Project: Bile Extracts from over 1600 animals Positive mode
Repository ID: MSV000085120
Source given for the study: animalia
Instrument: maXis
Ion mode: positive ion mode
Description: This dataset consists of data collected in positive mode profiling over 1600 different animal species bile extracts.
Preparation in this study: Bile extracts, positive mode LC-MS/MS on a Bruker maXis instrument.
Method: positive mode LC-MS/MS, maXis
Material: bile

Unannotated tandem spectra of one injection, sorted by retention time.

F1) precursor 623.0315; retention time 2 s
540.0066, 100
623.0314, 94
477.9899, 38
558.0172, 33
393.9700, 22
475.9935, 22
455.9882, 21
415.9732, 15
331.9537, 15
413.9742, 13

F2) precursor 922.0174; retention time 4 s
922.0175, 100
301.1402, 15
622.0273, 4
329.9832, 3

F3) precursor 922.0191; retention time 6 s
922.0187, 100
301.1440, 18
302.1443, 8
789.9919, 5
301.1075, 4
282.0366, 4

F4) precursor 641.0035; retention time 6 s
602.0029, 100
603.0190, 19
331.2097, 15
371.9734, 12
237.1310, 12
540.0081, 12
317.1821, 12

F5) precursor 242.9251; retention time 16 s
118.0863, 100
127.0735, 42
241.1536, 28
165.0883, 23
139.0701, 10
177.0363, 9
139.0457, 7
153.0743, 7
218.9889, 7
141.0259, 7

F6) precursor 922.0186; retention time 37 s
922.0165, 100
301.1415, 19
302.1305, 8
319.1042, 6
261.1212, 6
533.8161, 6
411.0792, 5

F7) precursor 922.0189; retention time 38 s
922.0091, 100
301.1461, 11
790.0198, 6
299.1586, 6
115.0389, 6
441.9044, 5
205.0265, 5
261.0910, 5
690.9531, 5
677.9868, 5

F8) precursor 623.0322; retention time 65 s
540.0057, 100
623.0308, 87
477.9897, 40
558.0184, 33
393.9711, 25
475.9929, 21
455.9867, 21
413.9758, 15
415.9721, 14
331.9520, 12

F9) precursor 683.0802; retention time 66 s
622.0289, 100
539.9951, 14
623.0176, 10
621.9327, 9
477.9977, 5
602.0349, 5
621.8300, 5
455.9702, 4
624.0042, 4
622.9044, 4

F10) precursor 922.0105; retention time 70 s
922.0227, 100
301.1365, 13
678.9852, 5
789.9404, 5
789.9858, 4

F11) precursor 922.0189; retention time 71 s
922.0071, 100
301.1331, 19
302.1434, 6
643.9839, 6
302.1033, 4

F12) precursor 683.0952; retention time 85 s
622.0308, 100
623.0422, 20
621.9317, 11
540.0052, 5
406.9229, 5
535.0251, 4
240.0597, 4
513.0275, 4

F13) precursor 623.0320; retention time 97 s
540.0056, 100
623.0330, 92
477.9893, 44
558.0173, 32
475.9936, 25
393.9709, 24
455.9883, 21
413.9774, 19
415.9726, 15
541.0082, 13

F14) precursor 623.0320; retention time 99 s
540.0057, 100
623.0320, 97
477.9886, 43
558.0176, 36
393.9687, 25
475.9924, 23
455.9864, 20
415.9724, 15
413.9763, 14
331.9512, 13

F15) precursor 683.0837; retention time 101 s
622.0273, 100
623.0229, 21
622.9789, 12
539.9816, 8
621.9320, 7
621.9014, 5
477.9947, 5
539.9409, 5
353.2705, 4
476.0299, 4

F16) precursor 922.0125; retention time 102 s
922.0086, 100
301.1395, 10
677.9912, 6
452.0837, 6
279.9436, 5
132.9836, 5
349.0179, 4

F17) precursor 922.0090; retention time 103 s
301.1410, 100
302.1504, 43
301.0955, 36
677.9844, 33
475.0987, 29
393.0704, 28
231.0678, 26

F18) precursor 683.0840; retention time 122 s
622.0294, 100
623.0364, 19
621.9352, 13
477.9827, 12
621.8854, 6
624.0486, 5
330.9505, 4
351.9562, 4
539.9493, 4

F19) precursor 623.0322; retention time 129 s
540.0063, 100
623.0330, 93
477.9901, 40
558.0161, 35
393.9701, 26
475.9938, 23
455.9880, 20
413.9769, 15
415.9719, 14
541.0081, 12

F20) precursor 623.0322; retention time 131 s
540.0061, 100
623.0303, 95
477.9896, 42
558.0164, 36
455.9890, 25
475.9934, 24
393.9701, 22
413.9763, 15
541.0088, 15
415.9731, 14

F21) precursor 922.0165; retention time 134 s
922.0195, 100
301.1383, 25
302.1458, 8
644.0264, 8
789.9888, 5

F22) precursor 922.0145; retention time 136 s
922.0125, 100
301.1412, 10
301.0992, 7
677.9511, 6
800.0951, 6
569.5694, 5

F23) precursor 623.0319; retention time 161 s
540.0051, 100
623.0329, 95
477.9895, 39
558.0161, 36
393.9704, 22
475.9951, 21
455.9893, 20
415.9719, 15
413.9758, 15
331.9546, 13

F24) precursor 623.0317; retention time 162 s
540.0051, 100
623.0325, 93
477.9891, 34
558.0181, 33
475.9931, 27
393.9724, 24
455.9847, 19
413.9765, 16
415.9714, 13
331.9532, 12

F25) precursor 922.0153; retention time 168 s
922.0134, 100
301.1416, 23
301.0756, 17
462.0277, 7
269.1451, 7
677.9839, 7
677.9548, 6
504.9459, 5
565.9513, 5
810.6189, 5

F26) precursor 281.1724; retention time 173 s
139.0744, 100
281.1727, 61
263.1588, 55
127.0755, 37
149.0250, 34
153.0530, 22
165.0895, 21
151.0709, 16
124.0808, 15
179.1124, 13

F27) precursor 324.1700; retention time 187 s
294.1613, 100
233.0352, 67
153.0709, 50
251.0426, 47
152.0607, 43
324.1693, 39
295.1663, 26
168.0639, 21
294.1298, 18
223.1258, 17

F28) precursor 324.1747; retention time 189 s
233.0373, 100
139.0768, 69
153.0717, 67
251.0445, 60
152.0626, 51
281.1748, 43
294.1632, 36
127.0728, 25
168.0532, 21
215.0255, 17

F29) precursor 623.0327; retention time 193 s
540.0058, 100
623.0319, 85
477.9884, 40
558.0151, 34
475.9930, 21
393.9709, 21
455.9853, 18
413.9763, 15
541.0091, 14
415.9724, 13

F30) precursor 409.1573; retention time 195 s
409.1570, 100
303.0941, 18
277.1092, 16
321.0885, 9
281.1546, 9
272.1470, 7
139.0802, 7
282.1543, 6
269.0854, 6
349.0607, 6

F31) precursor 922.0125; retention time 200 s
922.0087, 100
301.1230, 12
303.0953, 7
319.0561, 6
620.8337, 6
527.0797, 5

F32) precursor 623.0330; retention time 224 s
540.0066, 100
623.0333, 91
477.9888, 38
558.0195, 36
475.9951, 25
455.9868, 24
393.9713, 23
413.9755, 16
331.9532, 15
415.9724, 15

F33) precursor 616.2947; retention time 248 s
540.0084, 100
413.2561, 88
415.9587, 80
257.2233, 72
614.3955, 66
229.1325, 63
591.2466, 61
184.0751, 61
125.0718, 58
277.1140, 56

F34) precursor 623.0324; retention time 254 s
540.0060, 100
623.0316, 87
477.9892, 35
558.0170, 32
475.9929, 25
393.9713, 24
455.9877, 21
413.9765, 14
541.0109, 13
415.9716, 13

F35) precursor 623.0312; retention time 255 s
540.0060, 100
623.0317, 96
477.9879, 37
558.0194, 34
393.9711, 25
475.9882, 22
455.9879, 20
415.9727, 18
331.9528, 15
413.9793, 15

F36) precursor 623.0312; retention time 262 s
540.0054, 100
623.0319, 97
477.9893, 39
558.0178, 32
475.9923, 23
393.9696, 21
455.9869, 18
413.9774, 13
541.0101, 13
415.9714, 13

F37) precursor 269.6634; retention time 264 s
126.0234, 100
253.1945, 71
159.1159, 21
254.1991, 20
227.1846, 18
252.1926, 15
185.1297, 14
267.2108, 13
169.1032, 13
239.1786, 13

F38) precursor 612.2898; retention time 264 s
612.2874, 100
594.2763, 11
595.2729, 4
487.2680, 3
596.2845, 3
594.2289, 3
576.2937, 2
145.1110, 2
223.1434, 2
266.1870, 2

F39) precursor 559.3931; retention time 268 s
559.3988, 100
557.3826, 50
139.0678, 32
127.0789, 26
501.3459, 20
253.2004, 17
142.9366, 17
145.1036, 16
271.1823, 12
147.1205, 12

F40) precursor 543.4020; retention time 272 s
127.0749, 100
543.3956, 54
541.3828, 24
363.3036, 22
253.1946, 17
255.2110, 15
525.3889, 12
381.3161, 9
507.3795, 8
211.1517, 8

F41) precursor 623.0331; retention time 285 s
540.0070, 100
623.0324, 97
477.9891, 42
558.0179, 37
393.9716, 24
475.9925, 24
455.9866, 22
415.9742, 16
413.9760, 15
541.0114, 12

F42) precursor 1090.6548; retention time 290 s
558.3456, 100
504.3120, 73
238.0748, 56
540.3342, 48
522.3231, 46
559.3466, 28
505.3173, 26
397.3069, 21
523.3240, 17
541.3401, 15

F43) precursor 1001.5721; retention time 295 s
465.2645, 100
447.2554, 88
385.3073, 77
367.2984, 66
271.2075, 31
349.2863, 29
448.2583, 27
253.1941, 26
467.2788, 25
369.3133, 22

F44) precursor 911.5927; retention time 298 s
449.2716, 100
467.2791, 87
351.3037, 57
373.2730, 56
355.2611, 54
369.3153, 42
387.3260, 40
450.2702, 31
468.2828, 27
352.3057, 20

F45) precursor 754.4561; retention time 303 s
467.2795, 100
449.2701, 100
351.3020, 90
369.3125, 87
387.3246, 38
370.3165, 30
468.2835, 29
450.2753, 28
352.3064, 25
465.2644, 11

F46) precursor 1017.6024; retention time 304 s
461.2708, 100
479.2809, 96
467.2802, 46
369.3136, 37
399.3242, 36
449.2704, 33
462.2739, 32
480.2853, 31
465.2657, 28
387.3245, 24

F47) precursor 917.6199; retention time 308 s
461.2721, 100
349.2894, 50
253.1952, 45
367.3000, 45
479.2769, 42
271.2064, 38
462.2743, 31
255.2101, 28
109.1041, 25
480.2883, 14

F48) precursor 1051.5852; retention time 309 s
457.3271, 100
537.2853, 52
439.3170, 42
458.3281, 28
538.2896, 15
440.3194, 12
479.2785, 11
461.2739, 10
399.3242, 7
459.3379, 6

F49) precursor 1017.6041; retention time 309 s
461.2712, 100
479.2817, 98
462.2719, 39
467.2773, 34
399.3250, 30
480.2847, 28
369.3161, 26
449.2713, 24
253.1962, 19
401.3367, 18

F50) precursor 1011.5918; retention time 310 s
461.2707, 100
479.2817, 43
462.2756, 30
401.3409, 13
399.3268, 12
253.1966, 11
480.2821, 11
463.2788, 10
481.2916, 9
381.3119, 8

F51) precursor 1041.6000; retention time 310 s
479.2818, 100
537.2881, 83
481.2956, 49
457.3304, 48
461.2690, 48
480.2852, 36
401.3425, 31
399.3243, 28
439.3182, 27
538.2916, 26

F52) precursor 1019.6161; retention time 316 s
463.2858, 100
481.2961, 88
464.2905, 40
482.2985, 34
401.3394, 23
467.2797, 20
369.3132, 20
449.2783, 18
465.2845, 15
351.3028, 12

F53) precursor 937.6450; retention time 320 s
463.2864, 100
481.2967, 75
367.2978, 33
349.2881, 31
464.2893, 30
482.3012, 22
401.3394, 15
385.3092, 13
368.3018, 9
350.2917, 8

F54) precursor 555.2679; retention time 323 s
555.2654, 100
475.3277, 8
473.3697, 7
459.3450, 5
365.3142, 5
553.2523, 5
537.2460, 5
538.2156, 4
227.1789, 4
137.0474, 4

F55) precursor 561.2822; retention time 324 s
561.2823, 100
142.9391, 62
559.2637, 8
365.3258, 6
559.2994, 4
441.3406, 4
144.9295, 4
255.2107, 3
160.9583, 3
121.0950, 3

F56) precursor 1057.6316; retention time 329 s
493.2971, 100
475.2859, 98
413.3412, 42
494.3004, 31
476.2892, 30
495.3066, 20
395.3302, 19
477.2971, 16
271.2052, 15
253.1953, 13

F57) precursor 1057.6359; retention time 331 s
475.2875, 100
493.2967, 96
413.3397, 50
495.3121, 35
494.2984, 33
477.3004, 33
476.2915, 25
395.3276, 21
123.1192, 19
271.2058, 19

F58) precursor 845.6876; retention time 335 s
369.3131, 100
387.3231, 45
351.3040, 45
370.3171, 32
352.3058, 16
388.3267, 14
367.2938, 9
253.1983, 8
113.0986, 7
349.2864, 7

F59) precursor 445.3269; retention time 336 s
445.3231, 100
443.3174, 44
147.1180, 15
184.0741, 12
411.2841, 11
213.1608, 11
254.2042, 10
107.0861, 10
169.0938, 9
255.2234, 9

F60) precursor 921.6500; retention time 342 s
381.3135, 100
399.3242, 89
271.2049, 71
353.3181, 35
253.1949, 34
363.3051, 29
400.3270, 26
382.3141, 25
255.2111, 24
451.2873, 22

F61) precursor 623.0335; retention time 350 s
540.0054, 100
623.0321, 99
477.9891, 39
558.0172, 32
393.9694, 21
475.9905, 20
455.9866, 20
415.9706, 15
413.9776, 15
541.0101, 12

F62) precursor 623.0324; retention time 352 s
540.0058, 100
623.0316, 99
477.9887, 38
558.0174, 34
393.9719, 25
475.9923, 23
455.9864, 19
413.9764, 15
541.0103, 14
415.9721, 12

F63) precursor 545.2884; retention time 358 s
545.2870, 100
142.9398, 72
144.9445, 4
543.2668, 4
137.1348, 3
491.2974, 3
142.8877, 2
160.9545, 2
145.1015, 2
157.0962, 2

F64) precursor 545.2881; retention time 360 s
545.2898, 100
142.9397, 63
160.9516, 3
213.1646, 2
147.1175, 2
257.2248, 2
411.3430, 2
491.3160, 2
135.1183, 2
543.3297, 2

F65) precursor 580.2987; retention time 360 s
557.2817, 100
558.2866, 38
539.2711, 36
577.3824, 20
578.3952, 17
575.2883, 17
540.2758, 14
580.2966, 11
521.2573, 10
559.2793, 8

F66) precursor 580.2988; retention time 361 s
557.2816, 100
539.2697, 39
558.2866, 32
577.3957, 29
575.2922, 22
521.2637, 14
578.3910, 14
559.2803, 13
540.2776, 8
555.2637, 7

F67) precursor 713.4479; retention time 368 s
713.4468, 100
293.2102, 2
184.0761, 2
443.3096, 2
441.2959, 2
279.2028, 2
362.2448, 1
455.3066, 1
443.3483, 1
199.0817, 1

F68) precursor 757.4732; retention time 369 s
757.4738, 100
485.3248, 14
457.3414, 7
321.2368, 6
184.0732, 4
457.3097, 4
473.3030, 3
545.2968, 3
184.9383, 3
485.2727, 3

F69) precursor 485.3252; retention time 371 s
485.3225, 100
161.1398, 11
149.1330, 9
184.0734, 8
465.3012, 6
257.2274, 5
189.1605, 5
147.1148, 5
258.2327, 5
123.1129, 5

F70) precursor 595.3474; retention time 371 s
595.3483, 100
184.0704, 12
537.3349, 6
571.3079, 5
199.1004, 4
277.2095, 4
97.1095, 4
317.1468, 3
556.2260, 3
555.2612, 3

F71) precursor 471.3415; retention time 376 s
471.3402, 100
469.3198, 21
184.0742, 9
429.2731, 5
233.1877, 4
127.0722, 4
201.1654, 4
136.1236, 3
173.1261, 3
178.1705, 3

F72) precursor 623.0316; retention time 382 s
540.0058, 100
623.0339, 96
558.0181, 42
477.9888, 42
393.9686, 25
475.9923, 24
455.9873, 24
413.9754, 16
331.9523, 14
541.0055, 14

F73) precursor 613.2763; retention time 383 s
335.1229, 100
301.1401, 20
336.1302, 17
302.1454, 5
184.0771, 5
559.3075, 4
337.1370, 4
337.1929, 3
269.1560, 3
298.3505, 3

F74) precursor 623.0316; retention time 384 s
540.0042, 100
623.0311, 88
477.9883, 37
558.0137, 30
393.9701, 26
455.9832, 25
475.9954, 23
413.9757, 14
415.9726, 14
331.9550, 13

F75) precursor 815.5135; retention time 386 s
184.0746, 100
815.5120, 76
185.0719, 8
353.2556, 4
455.3064, 3

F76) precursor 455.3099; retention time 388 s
455.3100, 100
453.2926, 4
121.0629, 3
145.1110, 2
127.0714, 2
440.3749, 2
255.1780, 2
390.3346, 2
239.1759, 2
153.1291, 1

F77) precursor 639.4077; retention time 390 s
639.4066, 100
184.0731, 10
319.2218, 4
335.1301, 3
353.2033, 3
336.1221, 3
371.2115, 3
335.0800, 3
255.2219, 3
573.2349, 2

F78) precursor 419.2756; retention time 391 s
419.2787, 100
293.1329, 13
146.9864, 9
163.1501, 7
361.1991, 7
245.1745, 6
161.1367, 6
145.1030, 5
281.2228, 5
381.3201, 5

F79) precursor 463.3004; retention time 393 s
463.3045, 100
253.1754, 17
203.1793, 15
109.1071, 14
215.1834, 13
161.1344, 13
213.1595, 13
461.2433, 12
105.0724, 12
257.2282, 11

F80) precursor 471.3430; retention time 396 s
471.3476, 100
469.3387, 14
311.2782, 9
129.0657, 7
102.0775, 6
101.0633, 6
139.0365, 6
368.3471, 6
187.1157, 6
128.1040, 5

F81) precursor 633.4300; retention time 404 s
633.4311, 100
321.2415, 12
309.2271, 11
335.1385, 9
319.2059, 9
631.3243, 8
333.2155, 8
203.0534, 8
630.3326, 8
176.9849, 8

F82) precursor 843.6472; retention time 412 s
427.3148, 100
439.3195, 91
184.0710, 64
440.3221, 28
445.3289, 22
428.3171, 20
446.3470, 13
351.3063, 12
441.3254, 12
387.2774, 9

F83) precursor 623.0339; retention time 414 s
540.0046, 100
623.0322, 94
477.9926, 48
558.0162, 28
475.9943, 28
455.9862, 23
393.9697, 21
413.9774, 18
415.9723, 17
331.9531, 13

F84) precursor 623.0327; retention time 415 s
623.0301, 100
540.0070, 97
477.9883, 42
558.0174, 31
393.9701, 26
475.9913, 26
455.9877, 17
413.9792, 17
415.9699, 16
541.0042, 12

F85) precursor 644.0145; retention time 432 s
333.2379, 100
334.2345, 17
361.2477, 11
321.2396, 8
519.3666, 8
367.1964, 8
301.1100, 7
336.1223, 7
364.2728, 7
184.0803, 6

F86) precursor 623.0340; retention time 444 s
540.0056, 100
623.0291, 76
477.9894, 37
558.0139, 29
475.9947, 26
393.9693, 22
455.9844, 18
413.9781, 15
415.9716, 15
331.9523, 15

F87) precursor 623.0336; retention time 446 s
540.0051, 100
623.0331, 88
477.9899, 42
558.0169, 28
455.9880, 23
393.9699, 22
475.9956, 19
415.9725, 14
413.9720, 13
331.9517, 13

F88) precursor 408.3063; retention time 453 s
184.0733, 100
250.1763, 66
264.2650, 37
266.1683, 36
206.1467, 18
150.0886, 15
265.2704, 15
192.1403, 11
178.1229, 10
164.1096, 9

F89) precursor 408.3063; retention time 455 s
184.0751, 100
264.2670, 40
250.1815, 14
265.2747, 8
266.1619, 7
185.0700, 7
136.0757, 6
357.2338, 6
164.1019, 6
98.9854, 6

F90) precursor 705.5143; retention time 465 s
705.5098, 100
184.0730, 39
253.1988, 5
703.5050, 5
185.0786, 5
158.9620, 5
615.4056, 5
338.2653, 4
250.1698, 4
377.3150, 4

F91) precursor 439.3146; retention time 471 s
437.2961, 100
178.0779, 88
399.2647, 58
109.1070, 53
123.1192, 52
401.2971, 44
205.1646, 39
346.2529, 39
249.1826, 35
437.2522, 35

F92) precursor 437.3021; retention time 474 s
437.3001, 100
313.2578, 13
184.0728, 9
329.3086, 7
291.2370, 5
149.1265, 5
96.0928, 4
128.9529, 4
197.0734, 4
399.2480, 4

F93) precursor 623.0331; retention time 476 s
623.0363, 100
540.0076, 100
477.9915, 37
558.0155, 33
475.9950, 26
393.9729, 25
455.9890, 21
541.0149, 14
415.9749, 14
413.9784, 13

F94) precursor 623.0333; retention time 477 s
540.0052, 100
623.0322, 99
477.9887, 50
558.0140, 28
393.9698, 27
455.9839, 24
413.9742, 20
475.9901, 20
415.9745, 20
541.0071, 14

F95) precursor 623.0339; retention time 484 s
623.0346, 100
540.0037, 96
477.9868, 43
558.0186, 39
393.9664, 27
455.9868, 25
475.9915, 22
413.9794, 15
541.0029, 14
415.9714, 13

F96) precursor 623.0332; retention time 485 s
540.0062, 100
623.0329, 89
477.9901, 47
558.0141, 27
475.9951, 23
455.9854, 22
393.9661, 22
413.9763, 16
331.9514, 15
415.9675, 14

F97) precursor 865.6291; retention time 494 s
865.6201, 100
184.0733, 90
495.3207, 10
477.3400, 9
684.6039, 9
393.3008, 8
496.3068, 8
146.9791, 8
393.3406, 7
413.2588, 7

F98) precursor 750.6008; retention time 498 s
413.2630, 100
414.2675, 31
184.0733, 10
301.1439, 5
415.2801, 4
415.2449, 4
185.0750, 3
417.2978, 3
189.0160, 3
360.3168, 3

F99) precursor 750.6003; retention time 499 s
413.2642, 100
184.0749, 27
414.2679, 22
415.3169, 5
185.0782, 5
415.2585, 4
301.1385, 3
415.3552, 3
454.2815, 3
413.3245, 3

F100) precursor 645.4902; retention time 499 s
645.4912, 100
643.4850, 20
427.3172, 13
428.3198, 3
445.3088, 3
446.3351, 3
360.3240, 3
445.2726, 2
643.3358, 2
548.6038, 2
